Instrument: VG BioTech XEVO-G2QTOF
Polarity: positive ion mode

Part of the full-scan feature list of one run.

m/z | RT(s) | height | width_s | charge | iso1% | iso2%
351.200 | 728 | 3.2e2 | 4 | - | - | -
441.259 | 728 | 1.6e2 | 14 | - | - | -
231.099 | 729 | 3.8e2 | 10 | - | - | -
347.177 | 729 | 2.6e2 | 4 | - | - | -
235.136 | 729 | 1.6e2 | 2 | - | - | -
383.180 | 729 | 1.4e2 | 7 | - | - | -
206.882 | 729 | 1.4e2 | 9 | - | - | -
381.176 | 729 | 2.1e2 | 7 | - | - | -
607.297 | 729 | 2.0e2 | 15 | - | - | -
191.957 | 729 | 1.9e2 | 5 | - | - | -
284.338 | 729 | 1.8e2 | 7 | - | - | -
467.334 | 729 | 1.4e2 | 5 | - | - | -
236.143 | 730 | 3.5e2 | 3 | - | - | -
171.146 | 730 | 3.0e2 | 8 | - | - | -
233.078 | 730 | 2.2e2 | 5 | - | - | -
189.959 | 730 | 2.0e2 | 3 | - | - | -
399.202 | 730 | 1.5e2 | 5 | - | - | -
151.099 | 730 | 1.5e2 | 3 | - | - | -
466.332 | 731 | 3.8e2 | 3 | - | - | -
353.206 | 731 | 2.8e2 | 3 | - | - | -
507.219 | 731 | 2.6e2 | 5 | - | - | -
331.152 | 731 | 1.6e2 | 5 | - | - | -
731.132 | 731 | 1.3e2 | 3 | - | - | -
170.092 | 731 | 1.5e2 | 8 | - | - | -
170.097 | 733 | 3.0e2 | 6 | - | - | -
136.020 | 733 | 2.6e2 | 5 | - | - | -
363.150 | 733 | 1.6e2 | 4 | - | - | -
158.150 | 733 | 1.6e2 | 3 | - | - | -
149.024 | 733 | 1.6e2 | 13 | - | - | -
397.173 | 733 | 1.3e2 | 5 | - | - | -
251.190 | 733 | 1.3e2 | 6 | - | - | -
240.158 | 734 | 2.7e2 | 2 | - | - | -
277.102 | 734 | 1.9e2 | 4 | - | - | -
369.199 | 734 | 1.4e2 | 18 | - | - | -
365.162 | 734 | 2.4e2 | 6 | - | - | -
527.229 | 734 | 2.2e2 | 9 | - | - | -
247.111 | 734 | 1.4e2 | 8 | - | - | -
815.513 | 735 | 3.6e2 | 8 | - | - | -
354.408 | 735 | 5.0e2 | 23 | - | - | -
234.961 | 735 | 4.3e2 | 11 | - | - | -
231.097 | 735 | 2.7e2 | 8 | - | - | -
363.156 | 735 | 2.5e2 | 12 | - | - | -
338.336 | 735 | 2.0e2 | 7 | - | - | -
111.092 | 735 | 1.3e2 | 9 | - | - | -
233.083 | 736 | 2.4e2 | 6 | - | - | -
282.222 | 736 | 1.4e2 | 8 | - | - | -
351.190 | 736 | 3.6e2 | 3 | - | - | -
526.226 | 736 | 3.5e2 | 16 | - | - | -
816.504 | 736 | 2.8e2 | 2 | - | - | -
184.987 | 736 | 2.4e2 | 11 | - | - | -
273.112 | 736 | 1.6e2 | 11 | - | - | -
337.213 | 737 | 1.7e2 | 2 | - | - | -
365.183 | 737 | 1.5e2 | 4 | - | - | -
789.461 | 737 | 1.3e2 | 7 | - | - | -
284.339 | 737 | 1.3e2 | 9 | - | - | -
236.961 | 738 | 3.4e2 | 14 | - | - | -
429.239 | 738 | 2.5e2 | 10 | - | - | -
383.191 | 738 | 2.1e2 | 1 | - | - | -
565.142 | 738 | 2.0e2 | 10 | - | - | -
677.463 | 738 | 1.6e2 | 8 | - | - | -
789.492 | 738 | 1.5e2 | 9 | - | - | -
279.097 | 739 | 2.1e2 | 7 | - | - | -
189.960 | 739 | 2.1e2 | 6 | - | - | -
112.017 | 739 | 1.6e2 | 8 | - | - | -
422.299 | 739 | 1.3e2 | 7 | - | - | -
246.117 | 739 | 2.5e2 | 6 | - | - | -
391.285 | 739 | 1.8e2 | 4 | - | - | -
526.235 | 739 | 2.7e2 | 5 | - | - | -
235.177 | 739 | 2.2e2 | 9 | - | - | -
338.349 | 739 | 1.8e2 | 6 | - | - | -
129.065 | 739 | 1.7e2 | 11 | - | - | -
399.186 | 739 | 1.5e2 | 4 | - | - | -
142.125 | 740 | 5.7e2 | 6 | - | - | -
254.154 | 740 | 4.2e2 | 19 | - | - | -
363.160 | 740 | 2.8e2 | 12 | - | - | -
284.326 | 740 | 2.0e2 | 4 | - | - | -
565.155 | 740 | 1.5e2 | 3 | - | - | -
507.213 | 742 | 2.5e2 | 8 | - | - | -
872.194 | 742 | 1.3e2 | 5 | - | - | -
337.217 | 742 | 2.5e2 | 4 | - | - | -
275.129 | 742 | 2.2e2 | 13 | - | - | -
102.090 | 742 | 2.1e2 | 5 | - | - | -
102.073 | 742 | 1.7e2 | 6 | - | - | -
354.403 | 743 | 3.1e2 | 8 | - | - | -
351.199 | 743 | 3.1e2 | 6 | - | - | -
365.175 | 743 | 3.0e2 | 7 | - | - | -
234.965 | 743 | 5.4e2 | 10 | - | - | -
182.193 | 744 | 2.5e2 | 2 | - | - | -
88.075 | 744 | 1.4e2 | 2 | - | - | -
399.197 | 744 | 2.2e2 | 7 | - | - | -
353.212 | 745 | 2.8e2 | 8 | - | - | -
231.101 | 745 | 2.3e2 | 6 | - | - | -
242.287 | 745 | 1.8e2 | 9 | - | - | -
338.342 | 745 | 1.8e2 | 13 | - | - | -
122.927 | 745 | 2.2e2 | 8 | - | - | -
284.335 | 745 | 1.9e2 | 5 | - | - | -
233.077 | 746 | 2.7e2 | 8 | - | - | -
255.156 | 746 | 1.4e2 | 9 | - | - | -
236.962 | 746 | 5.3e2 | 3 | - | - | -
171.150 | 746 | 4.2e2 | 29 | - | - | -
366.374 | 746 | 2.0e2 | 6 | - | - | -
202.181 | 746 | 2.0e2 | 8 | - | - | -
765.509 | 746 | 1.5e2 | 7 | - | - | -
251.185 | 747 | 2.5e2 | 8 | - | - | -
526.242 | 747 | 2.3e2 | 5 | - | - | -
112.019 | 747 | 1.5e2 | 5 | - | - | -
337.207 | 747 | 1.5e2 | 3 | - | - | -
141.956 | 748 | 2.4e2 | 5 | - | - | -
170.097 | 748 | 2.1e2 | 5 | - | - | -
565.157 | 748 | 1.9e2 | 7 | - | - | -
368.192 | 748 | 1.7e2 | 6 | - | - | -
527.234 | 748 | 1.6e2 | 6 | - | - | -
536.170 | 750 | 4.7e2 | 10 | 1 | 51 | -
365.161 | 750 | 2.9e2 | 5 | - | - | -
381.164 | 750 | 2.4e2 | 4 | - | - | -
100.074 | 750 | 1.5e2 | 5 | - | - | -
355.407 | 750 | 1.4e2 | 6 | - | - | -
353.200 | 750 | 2.1e2 | 7 | - | - | -
365.175 | 752 | 2.9e2 | 8 | - | - | -
231.105 | 752 | 2.6e2 | 6 | - | - | -
335.199 | 752 | 6.2e2 | 30 | - | - | -
538.169 | 752 | 2.4e2 | 5 | - | - | -
86.080 | 752 | 2.0e2 | 5 | - | - | -
106.904 | 752 | 1.3e2 | 3 | - | - | -
354.411 | 753 | 4.2e2 | 13 | 1 | 31 | -
429.244 | 753 | 2.3e2 | 4 | - | - | -
347.184 | 753 | 2.3e2 | 8 | - | - | -
353.212 | 753 | 2.3e2 | 10 | - | - | -
102.074 | 753 | 1.8e2 | 8 | - | - | -
191.964 | 753 | 1.6e2 | 4 | - | - | -
321.130 | 753 | 1.5e2 | 5 | - | - | -
189.958 | 753 | 1.4e2 | 5 | - | - | -
279.095 | 753 | 2.4e2 | 4 | - | - | -
517.304 | 753 | 1.5e2 | 9 | - | - | -
110.022 | 754 | 4.2e2 | 5 | - | - | -
234.965 | 754 | 3.4e2 | 11 | - | - | -
136.022 | 754 | 2.0e2 | 15 | - | - | -
235.181 | 754 | 2.8e2 | 4 | - | - | -
441.264 | 754 | 1.8e2 | 4 | - | - | -
337.214 | 754 | 1.5e2 | 13 | - | - | -
853.574 | 754 | 1.5e2 | 3 | - | - | -
559.114 | 754 | 1.3e2 | 6 | - | - | -
349.176 | 755 | 4.4e2 | 8 | - | - | -
519.296 | 755 | 2.2e2 | 4 | - | - | -
105.952 | 755 | 1.7e2 | 3 | - | - | -
236.146 | 756 | 3.3e2 | 5 | - | - | -
536.154 | 756 | 2.4e2 | 5 | - | - | -
231.100 | 756 | 2.3e2 | 6 | - | - | -
275.124 | 756 | 2.2e2 | 9 | - | - | -
242.282 | 756 | 2.1e2 | 9 | - | - | -
103.954 | 756 | 1.5e2 | 7 | - | - | -
103.131 | 756 | 3.3e2 | 5 | - | - | -
381.169 | 756 | 2.8e2 | 3 | - | - | -
103.957 | 756 | 2.6e2 | 6 | - | - | -
565.135 | 756 | 1.8e2 | 6 | - | - | -
141.138 | 756 | 1.4e2 | 13 | - | - | -
142.123 | 758 | 5.6e2 | 7 | - | - | -
507.215 | 758 | 2.5e2 | 12 | - | - | -
240.155 | 758 | 2.0e2 | 7 | - | - | -
158.116 | 758 | 1.4e2 | 5 | - | - | -
254.151 | 759 | 3.7e2 | 11 | - | - | -
367.193 | 759 | 3.1e2 | 10 | - | - | -
526.229 | 759 | 2.6e2 | 11 | - | - | -
565.145 | 759 | 2.2e2 | 6 | - | - | -
202.185 | 759 | 2.0e2 | 8 | - | - | -
236.962 | 759 | 5.0e2 | 14 | - | - | -
184.986 | 759 | 1.8e2 | 4 | - | - | -
233.078 | 759 | 2.4e2 | 11 | - | - | -
383.180 | 759 | 2.2e2 | 7 | - | - | -
381.160 | 759 | 1.7e2 | 2 | - | - | -
139.913 | 759 | 1.7e2 | 2 | - | - | -
122.926 | 760 | 2.0e2 | 8 | - | - | -
234.962 | 760 | 4.7e2 | 11 | - | - | -
236.143 | 760 | 3.9e2 | 2 | - | - | -
189.961 | 760 | 2.3e2 | 4 | - | - | -
273.171 | 760 | 1.5e2 | 4 | - | - | -
351.189 | 761 | 3.3e2 | 8 | - | - | -
202.180 | 761 | 3.2e2 | 6 | - | - | -
399.190 | 761 | 2.0e2 | 4 | - | - | -
124.083 | 761 | 3.2e2 | 4 | - | - | -
130.161 | 761 | 2.8e2 | 4 | - | - | -
111.092 | 761 | 2.5e2 | 7 | - | - | -
86.078 | 761 | 1.5e2 | 3 | - | - | -
365.177 | 762 | 2.1e2 | 4 | - | - | -
102.090 | 762 | 2.0e2 | 4 | - | - | -
331.149 | 762 | 1.5e2 | 5 | - | - | -
170.097 | 762 | 2.0e2 | 4 | - | - | -
231.104 | 763 | 2.0e2 | 8 | - | - | -
114.089 | 763 | 1.9e2 | 1 | - | - | -
363.154 | 763 | 1.8e2 | 7 | - | - | -
103.128 | 763 | 1.4e2 | 4 | - | - | -
381.164 | 764 | 2.0e2 | 6 | - | - | -
124.087 | 764 | 5.1e2 | 14 | - | - | -
128.105 | 764 | 4.8e2 | 8 | - | - | -
565.152 | 764 | 2.1e2 | 5 | - | - | -
286.908 | 767 | 2.9e2 | 9 | - | - | -
125.967 | 767 | 2.3e2 | 7 | - | - | -
121.066 | 767 | 2.2e2 | 5 | - | - | -
181.993 | 768 | 6.2e2 | 8 | - | - | -
141.960 | 768 | 4.7e2 | 6 | - | - | -
